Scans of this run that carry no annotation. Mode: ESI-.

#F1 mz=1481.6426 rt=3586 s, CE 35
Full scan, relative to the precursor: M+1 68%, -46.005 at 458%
1200.5115	41
1258.5868	6
1274.6110	10
1461.4852	100
1462.7494	7

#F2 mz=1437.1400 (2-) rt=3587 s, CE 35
877.3969	19
1075.3352	16
1076.3021	23
1170.5759	22
1187.5189	24
1188.5750	38
1206.5667	25
1230.4977	35
1247.5236	34
1248.5709	61
1290.5034	35
1376.4487	32
1393.4788	49
1394.5433	100
1395.6191	16
1417.6827	17
1418.4896	22
1991.0248	42

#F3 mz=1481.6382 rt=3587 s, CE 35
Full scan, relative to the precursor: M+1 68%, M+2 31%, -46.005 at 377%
932.9175	10
1319.6472	13
1350.7307	47
1420.0140	22
1439.5105	11
1461.3717	100
1462.5308	25
1464.3628	21

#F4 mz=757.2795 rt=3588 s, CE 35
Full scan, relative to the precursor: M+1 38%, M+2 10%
269.2005	10
325.2123	100
326.2924	17

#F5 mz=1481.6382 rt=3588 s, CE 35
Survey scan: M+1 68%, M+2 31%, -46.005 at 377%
1441.5734	90
1452.8031	27
1462.8978	100
1464.7783	24

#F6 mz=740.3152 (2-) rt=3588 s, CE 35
425.4725	16
463.4517	13
490.2682	18
531.4848	21
541.5223	14
567.3053	15
578.4395	16
610.5068	23
620.5236	19
624.7707	19
626.5325	31
633.7376	16
636.5092	28
677.6600	18
682.6700	12
696.4166	100
722.4294	26
1417.5443	12

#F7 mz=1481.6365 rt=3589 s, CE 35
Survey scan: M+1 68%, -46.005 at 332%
896.5004	9
994.4822	19
1299.5466	20
1421.3256	83
1422.6281	10
1438.0636	31
1461.5927	100
1462.7953	11
1463.4261	15

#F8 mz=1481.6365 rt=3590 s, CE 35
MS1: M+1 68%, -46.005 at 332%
849.8837	9
1451.9609	100

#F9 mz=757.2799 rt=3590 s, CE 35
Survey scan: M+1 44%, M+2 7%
269.0396	5
325.2635	100
326.3103	36
739.4657	6

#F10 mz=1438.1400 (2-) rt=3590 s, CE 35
878.5286	15
1171.5504	17
1188.5790	30
1189.5664	30
1206.5536	16
1207.6431	16
1230.4924	19
1231.5654	38
1248.4946	31
1249.4399	50
1275.6084	14
1290.4795	18
1291.6067	29
1377.6465	21
1394.6052	51
1395.5598	100
1418.5504	14
1419.4244	27

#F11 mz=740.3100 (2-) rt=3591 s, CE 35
228.5739	19
240.9838	21
373.3727	19
493.5805	28
542.2226	36
558.3757	28
566.8348	24
695.3970	97
696.5475	100
697.8413	24
706.8763	18
709.3197	32
710.4603	91
722.0527	97
722.7077	47
723.5696	20
730.3831	58
731.8697	54

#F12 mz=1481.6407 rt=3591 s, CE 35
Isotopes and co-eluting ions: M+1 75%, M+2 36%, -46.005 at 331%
1462.4130	100
1465.8094	30

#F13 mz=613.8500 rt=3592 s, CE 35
220.9438	34
261.1021	35
269.0480	62
309.3196	27
343.3522	18
354.0807	17
433.0109	22
440.2391	32
483.5427	20
512.4525	26
551.6996	23
567.4781	25
569.4874	66
570.5902	30
583.6351	27
584.5416	22
595.4993	100
596.5342	20

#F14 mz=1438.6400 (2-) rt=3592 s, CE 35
879.5067	17
1077.4424	9
1171.4855	13
1188.7803	10
1189.6694	22
1207.5220	14
1231.5059	30
1248.2986	14
1249.4851	52
1250.6782	12
1273.4423	14
1275.5842	12
1291.5181	35
1377.5903	19
1395.5472	80
1396.6555	27
1419.5144	23
1989.1267	100

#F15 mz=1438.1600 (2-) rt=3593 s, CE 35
879.4272	16
1171.6024	20
1188.4971	21
1189.5459	33
1206.4905	14
1207.5159	28
1230.4844	15
1231.4858	35
1248.5233	24
1249.4731	62
1290.4404	15
1291.5524	31
1377.5211	26
1393.5647	18
1394.6575	42
1395.5936	100
1418.6483	16
1419.5011	18

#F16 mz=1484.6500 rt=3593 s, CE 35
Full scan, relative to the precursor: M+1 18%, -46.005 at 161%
547.9121	100
592.5660	46
898.2143	11
1016.4623	57
1018.3911	46
1052.4517	14
1111.1726	38
1117.9326	35
1418.3671	7
1424.8821	81
1442.3086	66
1463.7689	22

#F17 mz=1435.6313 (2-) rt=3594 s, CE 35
878.4825	17
1171.5369	21
1188.5402	25
1189.6119	41
1207.6127	40
1230.7153	28
1231.5714	22
1248.7148	37
1249.5868	47
1290.6368	17
1291.5791	39
1333.4807	19
1377.6112	34
1393.5643	16
1394.6497	62
1395.5603	100
1396.6063	17
1419.4883	35

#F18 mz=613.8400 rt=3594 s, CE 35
209.0900	37
223.1575	24
250.3146	33
261.3158	18
269.0608	28
384.9858	28
408.3739	30
451.5264	37
463.2987	23
472.7802	35
484.5280	25
513.4918	20
525.2715	23
531.4762	20
565.4165	29
569.5274	34
583.3849	30
595.4894	100

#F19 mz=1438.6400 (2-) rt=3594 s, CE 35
879.5735	16
1189.6038	30
1207.6558	26
1231.5581	25
1249.5024	69
1250.5974	16
1275.5327	16
1290.4802	22
1291.5304	47
1292.3745	18
1333.5352	15
1377.3549	39
1378.4836	20
1395.0223	31
1395.6448	100
1396.5991	54
1419.4551	34
1420.4768	20

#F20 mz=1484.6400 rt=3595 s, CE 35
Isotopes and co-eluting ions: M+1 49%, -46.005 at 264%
995.7126	34
1188.1044	77
1231.5442	45
1259.0349	61
1442.1475	100

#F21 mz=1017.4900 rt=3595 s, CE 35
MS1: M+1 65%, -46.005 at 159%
585.5854	27
586.8610	17
601.3147	22
610.3222	18
615.4767	18
650.7907	17
691.0948	42
691.8577	18
886.3987	29
888.7745	18
889.8456	20
919.5685	30
972.5160	45
973.8689	26
987.5208	48
992.0415	76
998.9158	100
999.6377	36

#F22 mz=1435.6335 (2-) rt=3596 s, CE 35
878.5491	17
1094.4260	18
1171.5986	22
1188.5498	24
1189.5562	27
1207.6935	26
1230.6172	18
1231.5085	34
1248.4907	30
1249.5194	59
1290.6906	20
1291.5237	32
1377.6486	23
1394.5878	56
1395.5122	100
1396.5844	20
1419.3424	22
1478.5719	17

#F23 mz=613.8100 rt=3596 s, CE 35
221.0856	14
261.3301	39
269.1564	37
278.2126	9
301.3201	8
369.3114	8
450.7534	9
465.5104	7
509.9871	8
513.3107	11
522.5206	8
531.5438	10
569.3836	62
570.3558	14
581.5891	8
583.3487	14
584.2114	10
595.3866	100

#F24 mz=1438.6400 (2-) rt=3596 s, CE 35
878.5271	11
879.5079	16
1171.5442	20
1188.6248	10
1189.5364	33
1207.5657	19
1230.5442	13
1231.5596	32
1248.5970	18
1249.5480	63
1275.4524	16
1290.8246	12
1291.5479	30
1377.4463	35
1394.8352	10
1395.5748	100
1396.6901	19
1419.4233	36

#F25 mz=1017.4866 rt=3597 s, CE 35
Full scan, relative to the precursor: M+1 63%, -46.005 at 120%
422.7838	28
493.5651	28
601.2921	50
629.3779	29
680.6024	35
691.0469	60
756.8780	38
889.8392	63
919.7401	25
953.6572	39
957.8346	35
973.3218	38
986.0519	42
986.6792	100
987.7377	26
998.9872	71
1000.1594	25
1001.9539	47

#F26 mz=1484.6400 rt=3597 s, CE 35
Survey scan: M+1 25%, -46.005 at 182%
1411.9185	100
1424.6472	27
1439.8970	95
1442.5149	66
1463.6317	32
1465.6674	70

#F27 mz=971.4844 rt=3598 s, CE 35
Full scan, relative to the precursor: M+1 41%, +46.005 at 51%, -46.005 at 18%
423.4157	11
451.4398	9
471.4985	30
503.4327	6
539.4216	100
611.3943	40
629.4266	64
645.3246	6
647.4370	15
747.5908	13
791.5717	10
809.5524	52
909.2996	46
926.8077	12
927.6204	10
949.6298	6
952.5495	16
953.5335	86

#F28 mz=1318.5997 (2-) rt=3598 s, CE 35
989.6643	14
1138.7690	23
1201.4897	62
1822.1707	23
1872.4026	15
1921.8914	37
1938.5144	25
1942.1949	58
1953.3243	34
1974.1412	100
1992.8479	13

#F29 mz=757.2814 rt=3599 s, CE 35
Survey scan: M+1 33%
269.1128	14
325.3442	100
379.2231	34
425.3129	13
431.3218	25
472.2737	11
529.3804	15
566.6507	24
567.4639	18
577.2154	10
626.4999	13
628.8003	20
641.1031	11
689.7368	13
712.5746	39
713.6084	50
738.4400	55
739.4007	40

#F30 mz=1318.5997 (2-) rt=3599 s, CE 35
602.4309	16
770.2637	21
959.7119	55
1112.5183	76
1896.8640	100
1913.2971	18
1937.1774	14
1956.4304	44
1958.3079	13
1985.3004	42
1987.8710	19
1992.1354	83

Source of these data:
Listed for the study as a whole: food metagenome, blank sample
MS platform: LTQ-FT (Thermo Fisher Scientific)
Run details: organism: food metagenome; food: Natto
Dataset: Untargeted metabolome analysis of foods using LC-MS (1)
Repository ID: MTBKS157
